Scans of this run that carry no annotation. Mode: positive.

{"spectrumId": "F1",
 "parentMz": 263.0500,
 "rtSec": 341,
 "peaks": [[95.070, 7.6], [109.085, 8.9], [121.104, 6.2], [123.103, 8.4], [135.087, 6.9], [137.118, 6.2], [149.128, 10.2], [151.141, 5.6], [161.098, 6.3], [163.110, 8.1], [165.195, 8.5], [175.135, 6.3], [189.148, 5.4], [245.203, 100.0]]}

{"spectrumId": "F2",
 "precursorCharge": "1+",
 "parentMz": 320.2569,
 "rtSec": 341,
 "peaks": [[263.048, 7.4], [264.051, 13.4], [320.257, 100.0]]}

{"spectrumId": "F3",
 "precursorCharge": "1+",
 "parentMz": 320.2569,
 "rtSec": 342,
 "peaks": [[263.057, 100.0], [264.036, 80.0], [301.199, 2.0], [302.264, 5.2], [303.226, 5.9]]}

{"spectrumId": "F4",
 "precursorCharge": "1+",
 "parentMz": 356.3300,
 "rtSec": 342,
 "peaks": [[285.203, 13.0], [296.275, 41.4], [297.265, 20.6], [300.357, 7.1], [310.195, 12.1], [315.308, 7.2], [318.363, 100.0], [319.236, 8.3], [320.280, 36.2], [321.168, 15.3], [322.025, 7.1], [324.306, 10.7], [338.263, 48.5], [339.198, 60.7]]}

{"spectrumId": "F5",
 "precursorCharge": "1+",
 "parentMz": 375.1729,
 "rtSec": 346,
 "peaks": [[263.048, 46.4], [319.111, 100.0], [375.174, 60.0]]}

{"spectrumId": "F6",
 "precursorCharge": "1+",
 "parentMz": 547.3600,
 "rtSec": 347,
 "peaks": [[475.098, 9.1], [475.879, 2.7], [487.286, 27.6], [488.407, 8.8], [489.249, 3.9], [503.303, 2.0], [511.248, 2.7], [517.213, 2.2], [529.305, 42.4], [530.435, 36.9], [538.159, 100.0], [538.865, 36.9]]}

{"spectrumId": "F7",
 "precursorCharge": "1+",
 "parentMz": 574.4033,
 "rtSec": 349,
 "peaks": [[444.443, 3.1], [451.409, 2.5], [452.400, 5.4], [467.293, 2.6], [487.322, 3.4], [488.332, 2.5], [514.294, 4.5], [516.273, 2.8], [524.915, 4.2], [539.460, 7.4], [555.526, 8.5], [556.436, 100.0], [557.412, 53.9], [565.432, 4.5]]}

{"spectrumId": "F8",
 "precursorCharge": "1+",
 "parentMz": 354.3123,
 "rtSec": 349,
 "peaks": [[293.147, 2.4], [294.156, 3.2], [295.336, 2.2], [296.367, 5.1], [318.252, 100.0], [336.232, 16.5], [337.311, 5.0]]}

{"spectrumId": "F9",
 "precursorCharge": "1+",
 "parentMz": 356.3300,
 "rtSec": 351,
 "peaks": [[199.136, 12.7], [200.079, 16.2], [255.077, 21.3], [256.178, 43.3], [283.211, 13.1], [296.252, 14.0], [296.944, 17.4], [299.251, 14.9], [300.148, 13.7], [318.206, 100.0], [320.344, 41.9], [324.181, 13.4], [338.153, 69.4], [339.319, 68.3]]}

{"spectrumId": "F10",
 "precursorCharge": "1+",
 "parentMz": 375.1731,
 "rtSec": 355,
 "peaks": [[263.048, 46.7], [319.111, 100.0], [375.174, 59.3]]}

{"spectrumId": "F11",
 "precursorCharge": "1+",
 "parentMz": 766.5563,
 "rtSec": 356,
 "peaks": [[319.111, 12.0], [375.174, 100.0], [431.236, 32.0], [487.300, 3.9]]}

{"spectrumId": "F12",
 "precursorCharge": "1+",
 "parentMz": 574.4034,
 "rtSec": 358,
 "peaks": [[274.256, 7.9], [295.193, 7.7], [472.495, 20.0], [481.093, 100.0], [481.869, 20.1], [497.400, 7.2], [507.358, 19.5], [516.268, 8.9], [529.133, 7.5], [539.372, 12.2], [555.906, 23.2], [557.340, 30.3], [564.831, 7.1], [565.455, 7.1]]}

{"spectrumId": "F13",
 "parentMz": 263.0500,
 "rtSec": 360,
 "peaks": [[95.096, 7.0], [109.123, 9.9], [111.081, 2.7], [121.161, 4.2], [123.135, 10.2], [137.178, 5.6], [149.114, 9.2], [151.117, 7.5], [165.198, 10.0], [175.154, 6.9], [189.190, 3.4], [203.248, 2.3], [245.254, 100.0], [245.940, 4.4]]}

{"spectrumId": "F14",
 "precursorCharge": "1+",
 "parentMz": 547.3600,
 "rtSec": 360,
 "peaks": [[417.395, 7.7], [457.481, 6.4], [486.332, 7.6], [487.335, 91.3], [488.290, 23.2], [489.307, 9.3], [491.234, 6.2], [501.417, 6.2], [503.393, 7.9], [515.258, 8.3], [528.561, 7.1], [529.445, 57.3], [530.475, 100.0], [538.493, 22.8]]}

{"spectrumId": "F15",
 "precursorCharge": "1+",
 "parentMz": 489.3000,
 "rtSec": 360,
 "peaks": [[133.086, 8.4], [165.091, 6.5], [190.203, 3.4], [234.194, 3.1], [319.106, 3.4], [320.114, 15.5], [321.115, 10.3], [360.214, 6.6], [375.170, 8.9], [376.177, 52.8], [377.179, 100.0], [381.915, 3.3], [402.434, 3.1], [433.242, 17.1]]}

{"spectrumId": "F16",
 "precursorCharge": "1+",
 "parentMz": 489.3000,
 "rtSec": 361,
 "peaks": [[376.202, 6.5], [377.148, 10.3], [431.441, 6.5], [432.291, 40.7], [433.228, 100.0], [433.846, 2.3], [471.303, 10.5], [472.353, 12.7], [489.298, 2.2]]}

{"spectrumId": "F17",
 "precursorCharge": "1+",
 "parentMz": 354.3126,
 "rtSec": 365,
 "peaks": [[175.128, 7.8], [192.244, 7.0], [224.174, 6.4], [267.177, 6.5], [294.279, 14.4], [295.249, 15.5], [296.324, 16.5], [297.139, 6.3], [316.333, 13.5], [318.226, 100.0], [319.329, 11.2], [322.365, 6.2], [336.293, 43.3], [337.226, 41.3]]}

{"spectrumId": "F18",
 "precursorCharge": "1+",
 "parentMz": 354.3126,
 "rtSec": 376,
 "peaks": [[181.227, 6.8], [267.050, 8.8], [280.302, 7.0], [294.263, 12.5], [295.105, 20.6], [296.360, 31.9], [298.098, 7.6], [308.345, 21.8], [318.298, 100.0], [319.320, 21.0], [335.687, 7.0], [336.304, 53.4], [337.269, 30.5], [340.042, 8.1]]}

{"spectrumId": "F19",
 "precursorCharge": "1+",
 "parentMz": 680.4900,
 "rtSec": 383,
 "peaks": [[90.063, 11.5], [121.065, 16.3], [133.086, 100.0], [134.090, 27.2], [147.081, 10.5], [165.091, 18.2], [166.095, 7.8], [177.112, 16.4], [247.207, 30.6], [248.210, 35.2], [249.212, 11.4], [291.233, 34.6], [292.236, 40.4], [293.240, 33.1]]}

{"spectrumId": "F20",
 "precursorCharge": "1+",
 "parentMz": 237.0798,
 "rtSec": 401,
 "peaks": [[104.064, 19.1], [109.096, 7.0], [123.084, 6.7], [135.107, 5.6], [153.063, 8.4], [167.111, 3.8], [177.191, 16.4], [179.073, 15.9], [191.126, 6.3], [195.123, 12.1], [201.189, 8.9], [209.189, 7.6], [219.038, 100.0], [220.120, 4.1]]}

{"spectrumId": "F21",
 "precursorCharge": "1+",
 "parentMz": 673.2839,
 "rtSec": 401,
 "peaks": [[198.993, 6.2], [331.087, 16.2], [387.150, 19.2], [505.096, 22.0], [561.159, 100.0], [617.221, 68.7], [673.284, 13.7]]}

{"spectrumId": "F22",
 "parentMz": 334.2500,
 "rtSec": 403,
 "peaks": [[97.065, 23.0], [111.080, 15.0], [119.086, 100.0], [120.089, 73.5], [123.081, 14.1], [168.898, 14.9], [212.239, 21.3], [213.241, 37.8], [214.243, 16.1], [236.074, 14.2], [279.233, 15.8], [280.268, 17.1], [316.228, 16.6], [317.762, 14.1]]}

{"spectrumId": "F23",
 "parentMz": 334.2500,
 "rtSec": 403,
 "peaks": [[97.037, 6.7], [99.086, 6.9], [101.099, 11.8], [109.114, 6.3], [111.042, 6.8], [149.083, 5.7], [167.077, 7.9], [169.193, 6.1], [171.058, 14.2], [280.307, 100.0], [296.365, 16.4], [299.260, 6.8], [316.235, 50.2], [317.236, 37.9]]}

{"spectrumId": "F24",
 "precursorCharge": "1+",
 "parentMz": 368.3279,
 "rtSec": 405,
 "peaks": [[106.124, 9.3], [255.248, 8.1], [256.247, 12.7], [261.230, 20.2], [278.260, 100.0], [296.248, 54.1], [308.287, 12.5], [313.097, 25.3], [314.202, 9.1], [332.195, 39.9], [336.240, 8.9], [350.186, 87.2], [351.192, 20.8], [368.329, 57.0]]}

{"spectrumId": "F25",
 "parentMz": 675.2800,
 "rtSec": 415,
 "peaks": [[133.086, 17.4], [177.113, 6.8], [333.085, 5.9], [389.147, 11.2], [507.093, 9.5], [561.156, 2.1], [562.163, 8.5], [563.157, 78.1], [618.225, 9.3], [619.220, 100.0], [675.283, 32.4]]}

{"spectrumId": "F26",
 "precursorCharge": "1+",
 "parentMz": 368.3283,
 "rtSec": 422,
 "peaks": [[261.235, 20.4], [278.269, 85.3], [281.170, 11.3], [294.292, 14.4], [296.368, 33.1], [308.176, 11.6], [309.210, 19.9], [310.338, 32.3], [314.339, 11.4], [326.150, 11.3], [327.192, 23.4], [332.259, 35.3], [350.224, 100.0], [351.276, 31.9]]}

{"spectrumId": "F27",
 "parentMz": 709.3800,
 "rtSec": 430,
 "peaks": [[481.253, 38.2], [619.590, 20.6], [624.119, 27.7], [633.561, 17.3], [648.293, 18.8], [649.359, 96.3], [650.724, 25.6], [651.434, 65.5], [653.372, 31.9], [665.490, 42.1], [673.337, 23.2], [690.406, 22.1], [691.444, 100.0], [692.481, 48.8]]}

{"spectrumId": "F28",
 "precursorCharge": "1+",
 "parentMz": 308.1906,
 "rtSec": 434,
 "peaks": [[102.119, 5.0], [129.052, 23.7], [154.184, 3.1], [168.187, 8.6], [171.102, 29.2], [176.102, 54.3], [208.262, 3.2], [218.127, 34.7], [267.130, 100.0], [273.251, 13.7], [285.072, 11.2], [289.170, 3.3], [290.184, 27.1], [291.221, 47.1]]}

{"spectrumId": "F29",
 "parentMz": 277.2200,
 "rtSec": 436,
 "peaks": [[95.068, 5.4], [109.129, 6.1], [113.090, 4.2], [147.148, 3.5], [151.141, 6.7], [155.123, 7.1], [165.167, 100.0], [179.159, 6.0], [207.137, 15.7], [219.268, 2.5], [221.179, 6.8], [241.214, 5.6], [259.231, 24.3], [260.207, 3.6]]}

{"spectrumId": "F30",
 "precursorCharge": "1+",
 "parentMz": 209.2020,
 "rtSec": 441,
 "peaks": [[113.113, 3.2], [124.150, 5.0], [135.157, 7.0], [139.145, 16.9], [149.055, 33.3], [151.126, 9.9], [152.092, 16.7], [153.085, 10.6], [165.177, 2.8], [166.125, 4.6], [167.074, 22.7], [182.164, 38.3], [191.103, 100.0], [192.177, 12.9]]}

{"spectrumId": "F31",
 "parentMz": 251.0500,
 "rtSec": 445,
 "peaks": [[123.144, 29.3], [137.119, 4.4], [149.077, 4.6], [163.165, 6.2], [175.221, 10.2], [187.225, 6.8], [191.149, 17.1], [193.226, 13.6], [195.082, 6.7], [205.149, 13.9], [209.123, 31.7], [215.200, 19.0], [233.176, 100.0], [234.220, 4.9]]}

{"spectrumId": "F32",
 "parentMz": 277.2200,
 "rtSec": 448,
 "peaks": [[95.087, 3.3], [127.119, 4.1], [133.104, 3.1], [137.090, 10.4], [141.188, 6.4], [151.092, 8.8], [165.158, 5.9], [179.173, 100.0], [193.193, 30.7], [219.195, 2.4], [249.197, 4.6], [259.172, 11.4], [260.199, 2.6]]}

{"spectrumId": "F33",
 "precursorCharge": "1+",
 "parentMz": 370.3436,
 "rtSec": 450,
 "peaks": [[90.055, 4.8], [95.911, 3.1], [99.055, 3.8], [120.952, 3.7], [132.077, 100.0], [132.101, 3.1], [143.031, 18.3], [216.213, 3.4], [281.247, 5.1], [310.223, 36.8], [311.226, 19.5], [328.234, 24.0], [329.236, 10.9], [360.707, 3.0]]}

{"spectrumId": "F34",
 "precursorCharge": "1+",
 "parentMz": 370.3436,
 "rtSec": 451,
 "peaks": [[132.133, 17.0], [142.996, 7.6], [282.321, 8.4], [310.239, 100.0], [311.235, 64.9], [312.170, 7.4], [324.313, 11.1], [328.119, 16.2], [329.158, 11.9], [334.087, 8.7], [335.164, 7.5], [352.271, 44.6], [353.146, 50.9], [354.940, 6.7]]}

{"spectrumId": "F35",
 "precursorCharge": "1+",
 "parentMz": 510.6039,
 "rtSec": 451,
 "peaks": [[133.085, 5.9], [134.091, 4.2], [150.086, 2.8], [162.111, 9.6], [163.118, 49.1], [164.124, 32.8], [191.090, 42.1], [192.096, 100.0], [192.118, 2.0], [193.102, 36.8], [209.123, 3.2], [210.129, 76.9], [211.134, 3.0]]}

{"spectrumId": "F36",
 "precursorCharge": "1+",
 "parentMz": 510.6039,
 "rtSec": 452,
 "peaks": [[162.106, 3.8], [163.075, 12.9], [164.111, 3.5], [191.091, 17.5], [192.095, 38.6], [193.068, 13.9], [210.081, 100.0], [211.053, 7.1], [463.569, 24.2], [464.553, 35.4], [490.513, 3.2], [491.601, 38.1], [492.571, 62.9], [493.418, 5.7]]}

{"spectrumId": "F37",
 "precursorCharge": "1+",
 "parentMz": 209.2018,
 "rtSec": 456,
 "peaks": [[109.147, 5.0], [121.140, 5.0], [124.067, 9.7], [135.149, 7.7], [139.113, 27.2], [149.026, 49.7], [151.139, 14.0], [152.196, 28.6], [167.076, 36.1], [173.193, 4.8], [181.138, 13.3], [182.188, 52.6], [191.103, 100.0], [192.160, 33.0]]}

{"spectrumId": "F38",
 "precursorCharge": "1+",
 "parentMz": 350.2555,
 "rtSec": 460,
 "peaks": [[115.094, 14.0], [117.073, 3.5], [133.105, 6.8], [135.084, 3.6], [143.089, 15.2], [171.121, 100.0], [218.158, 7.6], [243.212, 2.7], [261.223, 3.8], [350.256, 8.6]]}

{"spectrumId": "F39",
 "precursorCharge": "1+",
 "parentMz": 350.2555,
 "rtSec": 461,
 "peaks": [[115.038, 2.9], [143.088, 5.8], [144.174, 6.2], [171.093, 100.0], [218.122, 91.5], [243.191, 12.1], [261.219, 18.6], [278.239, 28.2], [314.203, 4.6], [332.259, 7.3], [333.284, 8.8]]}

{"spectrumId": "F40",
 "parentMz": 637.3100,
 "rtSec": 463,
 "peaks": [[526.496, 32.0], [581.342, 100.0], [582.058, 81.5]]}

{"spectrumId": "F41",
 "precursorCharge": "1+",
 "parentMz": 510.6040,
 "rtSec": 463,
 "peaks": [[133.085, 6.3], [134.091, 4.9], [150.086, 3.8], [162.111, 9.6], [163.118, 50.5], [164.124, 35.0], [191.091, 40.8], [192.097, 100.0], [193.102, 38.4], [209.123, 2.5], [210.130, 64.5], [211.134, 3.5]]}

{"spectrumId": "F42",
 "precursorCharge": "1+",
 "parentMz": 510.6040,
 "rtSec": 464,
 "peaks": [[150.171, 2.8], [162.188, 4.2], [164.199, 3.5], [191.230, 18.5], [192.163, 37.3], [193.129, 14.7], [210.175, 100.0], [211.106, 7.2], [462.675, 2.9], [463.687, 26.3], [490.829, 7.0], [491.708, 43.4], [493.385, 3.9]]}

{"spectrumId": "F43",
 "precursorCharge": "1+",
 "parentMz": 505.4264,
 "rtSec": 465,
 "peaks": [[159.150, 7.7], [188.062, 14.9], [189.085, 14.4], [206.103, 43.8], [417.198, 5.9], [445.362, 5.9], [447.394, 53.8], [459.102, 7.3], [459.725, 15.9], [469.355, 5.4], [476.480, 17.5], [487.457, 81.7], [488.303, 29.5], [505.429, 100.0]]}

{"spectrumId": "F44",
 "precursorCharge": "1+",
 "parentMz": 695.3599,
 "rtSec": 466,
 "peaks": [[265.207, 2.9], [374.208, 2.1], [465.356, 4.0], [491.593, 3.3], [510.230, 3.2], [539.135, 2.9], [605.517, 2.3], [637.599, 2.7], [648.977, 3.9], [656.958, 4.6], [658.942, 10.8], [678.826, 2.1], [686.797, 100.0], [689.190, 8.2]]}

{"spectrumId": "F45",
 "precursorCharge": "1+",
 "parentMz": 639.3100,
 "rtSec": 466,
 "peaks": [[337.025, 3.0], [338.029, 3.1], [339.030, 2.3], [393.088, 4.6], [394.092, 8.3], [395.093, 7.3], [471.125, 2.8], [525.180, 2.4], [526.185, 14.9], [527.188, 31.1], [582.249, 24.8], [583.251, 100.0], [639.315, 15.5]]}

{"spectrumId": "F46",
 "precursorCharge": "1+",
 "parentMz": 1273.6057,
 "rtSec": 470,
 "peaks": [[137.107, 2.3], [198.173, 2.1], [261.145, 2.5], [337.024, 5.6], [393.086, 9.6], [525.181, 34.1], [526.167, 3.4], [531.836, 2.1], [581.244, 100.0], [637.307, 25.8], [661.302, 2.3], [868.579, 2.1], [903.488, 2.5]]}

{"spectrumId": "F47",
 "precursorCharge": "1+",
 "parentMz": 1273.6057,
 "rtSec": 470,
 "peaks": [[525.223, 11.8], [581.307, 37.8], [637.360, 100.0], [638.059, 2.4]]}

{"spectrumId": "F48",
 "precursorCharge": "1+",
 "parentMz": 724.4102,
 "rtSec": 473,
 "peaks": [[439.406, 17.5], [490.551, 28.1], [637.450, 94.8], [638.485, 36.9], [659.411, 34.5], [665.201, 26.4], [666.631, 80.7], [675.669, 17.8], [677.299, 25.5], [690.706, 18.4], [692.567, 21.6], [706.684, 100.0], [710.531, 17.0], [715.850, 30.0]]}

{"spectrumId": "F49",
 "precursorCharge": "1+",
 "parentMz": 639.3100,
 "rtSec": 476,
 "peaks": [[337.024, 2.7], [338.029, 2.7], [393.087, 4.3], [394.091, 8.4], [395.093, 6.9], [471.124, 2.8], [526.185, 14.4], [527.188, 33.0], [582.248, 22.2], [583.251, 100.0], [639.314, 13.9]]}

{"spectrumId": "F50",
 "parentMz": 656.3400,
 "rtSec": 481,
 "peaks": [[584.736, 2.7], [596.425, 3.0], [599.012, 6.2], [600.305, 23.0], [638.597, 10.1], [639.387, 100.0]]}

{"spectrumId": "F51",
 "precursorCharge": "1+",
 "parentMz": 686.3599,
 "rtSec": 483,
 "peaks": [[189.033, 7.2], [226.063, 9.5], [230.095, 24.4], [241.062, 11.6], [245.095, 23.7], [369.183, 8.3], [384.129, 5.0], [386.210, 100.0], [401.210, 76.1], [457.154, 6.6], [557.201, 5.2], [571.405, 8.7], [613.266, 7.2], [684.195, 4.9]]}

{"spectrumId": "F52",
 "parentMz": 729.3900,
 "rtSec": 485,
 "peaks": [[224.161, 2.3], [357.295, 2.3], [369.184, 8.8], [370.187, 8.3], [495.174, 2.2], [495.731, 2.2], [558.206, 3.9], [613.268, 14.0], [614.274, 36.7], [615.276, 13.1], [669.334, 17.9], [670.338, 100.0], [671.340, 50.5], [729.397, 14.7]]}

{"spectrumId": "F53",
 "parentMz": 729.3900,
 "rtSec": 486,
 "peaks": [[669.413, 18.1], [670.357, 100.0], [671.315, 19.2]]}

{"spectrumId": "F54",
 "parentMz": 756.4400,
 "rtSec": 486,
 "peaks": [[133.086, 17.4], [151.992, 2.2], [177.112, 2.1], [214.062, 2.1], [249.189, 2.4], [294.332, 2.3], [369.184, 10.5], [399.035, 2.2], [465.072, 2.2], [519.907, 2.2], [613.271, 39.8], [614.192, 2.3], [669.335, 100.0], [756.442, 28.3]]}

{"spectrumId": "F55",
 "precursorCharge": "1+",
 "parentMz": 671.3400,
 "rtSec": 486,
 "peaks": [[181.027, 33.4], [283.111, 12.6], [284.114, 10.8], [313.122, 30.9], [314.125, 28.7], [369.185, 70.2], [370.188, 100.0], [371.190, 35.7], [557.209, 14.4], [558.213, 57.6], [559.215, 36.2], [614.276, 87.8], [615.278, 67.4], [671.341, 31.3]]}

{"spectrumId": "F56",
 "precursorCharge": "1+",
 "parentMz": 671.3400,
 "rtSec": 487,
 "peaks": [[369.274, 4.0], [370.273, 5.2], [557.397, 2.1], [558.314, 5.6], [614.225, 100.0], [615.083, 22.6]]}

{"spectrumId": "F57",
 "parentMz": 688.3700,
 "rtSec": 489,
 "peaks": [[471.104, 2.6], [503.327, 3.2], [628.321, 5.4], [629.307, 4.2], [630.346, 3.7], [645.517, 2.2], [653.345, 4.1], [670.211, 9.2], [671.354, 100.0]]}

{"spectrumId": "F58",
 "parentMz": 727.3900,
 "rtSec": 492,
 "peaks": [[106.030, 2.8], [116.100, 2.6], [233.163, 3.2], [369.183, 6.9], [384.792, 2.7], [557.206, 3.3], [613.274, 31.6], [628.520, 3.2], [634.258, 3.1], [634.421, 2.8], [659.969, 2.7], [669.335, 100.0], [717.032, 2.6], [727.386, 39.4]]}

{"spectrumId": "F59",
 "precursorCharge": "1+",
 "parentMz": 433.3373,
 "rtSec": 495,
 "peaks": [[134.091, 3.9], [136.106, 4.2], [162.111, 19.7], [163.096, 4.0], [163.117, 65.8], [164.101, 4.1], [191.113, 8.5], [192.097, 4.4], [204.100, 5.3], [205.106, 100.0], [206.112, 96.1], [223.139, 61.1], [372.311, 6.3], [373.317, 23.2]]}

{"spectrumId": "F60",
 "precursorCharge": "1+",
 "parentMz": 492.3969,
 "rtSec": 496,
 "peaks": [[94.026, 22.8], [98.068, 20.9], [99.043, 37.3], [111.081, 21.6], [179.092, 23.4], [244.287, 20.0], [371.802, 19.8], [394.850, 24.9], [433.272, 100.0], [468.925, 23.7], [473.507, 19.7]]}

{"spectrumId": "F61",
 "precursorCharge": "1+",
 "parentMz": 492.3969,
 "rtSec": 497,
 "peaks": [[362.347, 19.5], [431.463, 20.7], [433.365, 60.9], [434.424, 70.2], [435.227, 17.7], [447.457, 100.0], [448.347, 18.1], [456.525, 29.3], [457.301, 23.3], [464.428, 31.6], [473.541, 75.8], [474.457, 87.1], [475.380, 79.4], [483.489, 18.6]]}

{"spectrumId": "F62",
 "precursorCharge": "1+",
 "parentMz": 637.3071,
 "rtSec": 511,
 "peaks": [[337.025, 6.9], [393.088, 15.5], [469.118, 4.6], [525.182, 38.0], [581.245, 100.0], [637.304, 18.8]]}

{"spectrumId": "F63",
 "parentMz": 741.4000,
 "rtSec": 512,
 "peaks": [[170.057, 28.1], [219.175, 87.8], [220.179, 48.6], [283.265, 5.3], [303.167, 29.7], [304.170, 14.3], [309.279, 9.7], [369.183, 11.8], [521.335, 48.2], [522.337, 100.0], [523.341, 19.8], [627.285, 29.8], [683.349, 79.4], [722.485, 7.5]]}

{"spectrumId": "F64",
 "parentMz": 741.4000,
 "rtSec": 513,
 "peaks": [[219.225, 11.6], [220.133, 8.6], [303.178, 6.1], [304.122, 4.3], [521.397, 20.0], [522.385, 39.4], [523.366, 11.8], [656.659, 2.7], [681.344, 6.4], [683.412, 100.0], [684.497, 2.2], [722.744, 5.5], [723.641, 10.6], [724.696, 3.0]]}

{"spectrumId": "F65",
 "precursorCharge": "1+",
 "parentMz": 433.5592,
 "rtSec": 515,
 "peaks": [[133.103, 100.0], [134.115, 2.5], [223.251, 2.4], [319.703, 2.3], [416.335, 2.4]]}

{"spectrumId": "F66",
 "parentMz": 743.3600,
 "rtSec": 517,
 "peaks": [[613.404, 3.9], [639.367, 3.7], [655.373, 3.7], [658.277, 3.4], [659.287, 3.9], [680.347, 3.5], [682.503, 3.2], [683.348, 10.7], [684.359, 13.2], [685.346, 100.0], [687.415, 4.5], [699.581, 4.2], [725.086, 14.7], [725.958, 5.8]]}

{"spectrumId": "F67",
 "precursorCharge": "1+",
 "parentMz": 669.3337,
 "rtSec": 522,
 "peaks": [[181.027, 18.2], [189.032, 2.9], [227.048, 2.7], [245.095, 8.0], [283.111, 11.9], [313.121, 30.8], [339.174, 3.1], [353.189, 2.7], [369.184, 100.0], [383.201, 3.3], [501.146, 4.5], [557.209, 55.1], [613.272, 93.2], [669.335, 39.7]]}

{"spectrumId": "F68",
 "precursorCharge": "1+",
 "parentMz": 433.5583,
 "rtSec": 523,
 "peaks": [[114.067, 4.2], [133.083, 100.0]]}

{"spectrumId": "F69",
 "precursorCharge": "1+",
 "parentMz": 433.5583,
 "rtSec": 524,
 "peaks": [[114.084, 4.7], [133.029, 100.0], [134.050, 2.5], [223.217, 3.2], [275.165, 3.5], [289.083, 2.7], [321.001, 3.1], [373.133, 4.8], [376.926, 2.5], [397.405, 2.1], [401.225, 4.4], [415.304, 18.4], [416.206, 10.1]]}

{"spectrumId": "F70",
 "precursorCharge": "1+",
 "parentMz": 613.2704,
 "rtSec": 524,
 "peaks": [[181.027, 7.2], [189.032, 4.9], [227.048, 5.3], [245.095, 8.6], [257.059, 2.5], [283.111, 12.6], [297.126, 2.9], [313.121, 100.0], [327.137, 3.2], [369.184, 26.9], [383.200, 2.2], [501.147, 8.2], [557.208, 84.2], [613.272, 37.8]]}

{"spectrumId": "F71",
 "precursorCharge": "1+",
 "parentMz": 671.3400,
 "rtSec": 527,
 "peaks": [[181.027, 25.7], [283.110, 9.4], [313.121, 24.3], [314.125, 22.6], [315.127, 9.4], [369.184, 61.6], [370.187, 88.9], [371.190, 43.9], [557.209, 12.0], [558.212, 46.1], [559.214, 45.4], [614.275, 79.5], [615.277, 100.0], [671.340, 53.5]]}

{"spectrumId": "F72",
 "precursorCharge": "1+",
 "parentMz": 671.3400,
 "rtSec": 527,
 "peaks": [[369.180, 4.6], [370.191, 6.3], [371.163, 2.3], [558.239, 5.7], [559.213, 4.4], [575.376, 5.0], [593.355, 10.4], [613.538, 17.5], [614.353, 100.0], [615.220, 83.6], [621.315, 2.6], [639.355, 6.1], [653.378, 3.4], [671.331, 8.5]]}

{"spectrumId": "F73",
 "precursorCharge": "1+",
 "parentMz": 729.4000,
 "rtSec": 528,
 "peaks": [[614.239, 2.3], [669.322, 12.1], [670.449, 18.0], [671.326, 100.0], [711.491, 5.7], [712.559, 2.1]]}

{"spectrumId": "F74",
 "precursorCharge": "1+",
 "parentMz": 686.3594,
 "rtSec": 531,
 "peaks": [[105.117, 32.4], [133.087, 54.8], [161.119, 26.7], [255.230, 31.6], [409.778, 28.7], [436.862, 31.3], [496.280, 100.0], [503.376, 48.5], [507.130, 29.7], [626.374, 33.5]]}

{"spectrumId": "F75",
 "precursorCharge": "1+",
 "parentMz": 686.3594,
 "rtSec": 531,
 "peaks": [[430.132, 5.3], [431.017, 14.3], [477.361, 8.2], [591.626, 5.5], [601.102, 12.9], [626.266, 16.3], [627.360, 23.6], [628.396, 14.2], [630.339, 10.6], [650.567, 7.1], [651.479, 7.2], [667.634, 7.2], [668.569, 33.2], [669.499, 100.0]]}

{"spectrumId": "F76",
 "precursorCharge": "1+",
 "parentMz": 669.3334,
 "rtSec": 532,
 "peaks": [[181.027, 19.3], [189.032, 3.4], [195.042, 3.9], [227.048, 3.3], [245.095, 7.7], [283.110, 12.6], [313.121, 32.0], [339.173, 3.1], [369.184, 100.0], [383.200, 3.1], [501.146, 4.7], [557.208, 56.4], [613.271, 93.1], [669.334, 39.6]]}

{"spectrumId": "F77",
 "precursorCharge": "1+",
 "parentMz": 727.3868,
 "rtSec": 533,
 "peaks": [[321.217, 7.6], [573.602, 11.4], [613.434, 7.0], [633.354, 8.6], [639.451, 12.4], [651.513, 8.1], [666.485, 8.2], [667.306, 21.2], [668.539, 29.3], [669.406, 100.0], [708.904, 13.2], [709.537, 22.6], [710.460, 10.5], [715.617, 15.6]]}

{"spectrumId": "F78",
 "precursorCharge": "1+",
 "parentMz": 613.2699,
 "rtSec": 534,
 "peaks": [[181.027, 7.6], [189.032, 4.7], [195.043, 4.6], [227.048, 5.0], [239.048, 2.5], [245.095, 7.6], [283.110, 12.8], [297.126, 2.5], [313.121, 100.0], [327.137, 3.0], [369.184, 28.8], [501.146, 7.6], [557.208, 86.4], [613.272, 38.4]]}

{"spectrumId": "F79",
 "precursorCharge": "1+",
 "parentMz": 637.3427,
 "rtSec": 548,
 "peaks": [[165.032, 14.4], [229.100, 2.6], [239.084, 2.1], [241.064, 7.0], [297.126, 11.7], [353.189, 100.0], [393.088, 4.0], [525.158, 5.3], [525.225, 23.7], [581.286, 94.1], [637.345, 99.4]]}

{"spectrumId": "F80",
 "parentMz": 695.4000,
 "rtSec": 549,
 "peaks": [[353.189, 6.5], [581.280, 18.1], [637.344, 100.0], [695.396, 43.2]]}

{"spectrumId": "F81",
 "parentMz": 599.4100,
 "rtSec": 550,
 "peaks": [[91.096, 2.3], [118.946, 2.5], [130.083, 2.7], [133.086, 6.6], [177.115, 2.9], [219.022, 2.4], [219.175, 81.2], [220.178, 100.0], [221.182, 30.9], [236.030, 2.5], [465.135, 2.4], [470.011, 2.3], [543.190, 9.5], [551.578, 2.9]]}

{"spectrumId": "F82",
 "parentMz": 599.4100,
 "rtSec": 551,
 "peaks": [[219.192, 84.1], [220.178, 100.0], [221.175, 39.4], [525.342, 5.1], [526.353, 9.6], [539.204, 5.4], [541.215, 4.4], [543.325, 3.3], [580.777, 6.1], [581.592, 29.1], [582.404, 48.7]]}

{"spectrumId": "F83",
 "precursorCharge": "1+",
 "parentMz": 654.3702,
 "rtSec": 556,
 "peaks": [[316.305, 3.9], [317.158, 4.8], [569.020, 9.6], [594.132, 9.7], [594.958, 5.7], [596.274, 9.9], [598.370, 3.4], [599.486, 3.5], [610.124, 6.3], [618.288, 4.8], [619.384, 3.6], [636.235, 14.2], [637.309, 100.0], [645.476, 7.3]]}

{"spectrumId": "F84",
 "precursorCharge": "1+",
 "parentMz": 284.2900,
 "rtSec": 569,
 "peaks": [[128.154, 2.3], [136.128, 2.1], [150.196, 2.5], [164.202, 2.8], [171.197, 2.3], [178.219, 2.7], [199.185, 3.6], [213.215, 2.9], [227.256, 2.5], [248.293, 54.6], [249.268, 7.2], [265.324, 3.6], [266.277, 100.0], [267.271, 13.0]]}

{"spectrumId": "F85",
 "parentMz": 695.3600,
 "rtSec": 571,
 "peaks": [[184.117, 100.0], [365.115, 11.1], [413.305, 15.8], [414.258, 74.3], [493.174, 11.1], [565.186, 13.8], [610.166, 14.6], [635.071, 25.8], [635.732, 13.5], [637.309, 27.1], [639.333, 14.4], [659.367, 16.8], [663.397, 15.5], [677.448, 43.4]]}

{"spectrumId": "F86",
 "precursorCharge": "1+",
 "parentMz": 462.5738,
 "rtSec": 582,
 "peaks": [[117.077, 2.1], [143.082, 42.6], [144.066, 5.8], [145.072, 100.0], [162.099, 10.7]]}

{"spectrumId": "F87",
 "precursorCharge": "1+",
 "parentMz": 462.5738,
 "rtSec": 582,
 "peaks": [[143.116, 43.2], [145.079, 100.0], [146.068, 4.2], [162.130, 2.6], [304.282, 9.7], [402.454, 3.8], [429.785, 12.3], [431.289, 2.1]]}

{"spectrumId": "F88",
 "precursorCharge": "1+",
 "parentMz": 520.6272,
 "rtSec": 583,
 "peaks": [[435.155, 2.1], [460.346, 2.0], [461.377, 3.1], [462.539, 100.0], [485.212, 2.0], [502.343, 7.6], [503.307, 45.6], [514.873, 2.6]]}

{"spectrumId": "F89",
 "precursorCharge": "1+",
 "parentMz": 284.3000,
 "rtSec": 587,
 "peaks": [[111.113, 2.5], [126.153, 2.8], [157.185, 2.6], [170.195, 3.1], [171.192, 3.4], [212.265, 2.8], [213.261, 4.4], [224.282, 6.3], [227.284, 3.0], [241.301, 9.1], [247.268, 5.0], [249.295, 33.0], [266.301, 100.0], [267.280, 69.2]]}

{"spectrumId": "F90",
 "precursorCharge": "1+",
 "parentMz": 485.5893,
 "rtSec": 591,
 "peaks": [[125.094, 0.7], [167.082, 1.4], [185.115, 6.5], [485.590, 100.0]]}

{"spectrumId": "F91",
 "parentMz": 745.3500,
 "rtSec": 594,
 "peaks": [[133.086, 9.2], [184.075, 6.9], [224.277, 7.1], [248.181, 6.4], [276.965, 6.2], [343.077, 5.9], [387.149, 12.4], [511.569, 6.3], [550.720, 5.9], [557.550, 6.3], [575.176, 12.2], [631.237, 80.7], [687.302, 100.0], [745.348, 26.7]]}

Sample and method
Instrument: LTQ Velos ETD
Study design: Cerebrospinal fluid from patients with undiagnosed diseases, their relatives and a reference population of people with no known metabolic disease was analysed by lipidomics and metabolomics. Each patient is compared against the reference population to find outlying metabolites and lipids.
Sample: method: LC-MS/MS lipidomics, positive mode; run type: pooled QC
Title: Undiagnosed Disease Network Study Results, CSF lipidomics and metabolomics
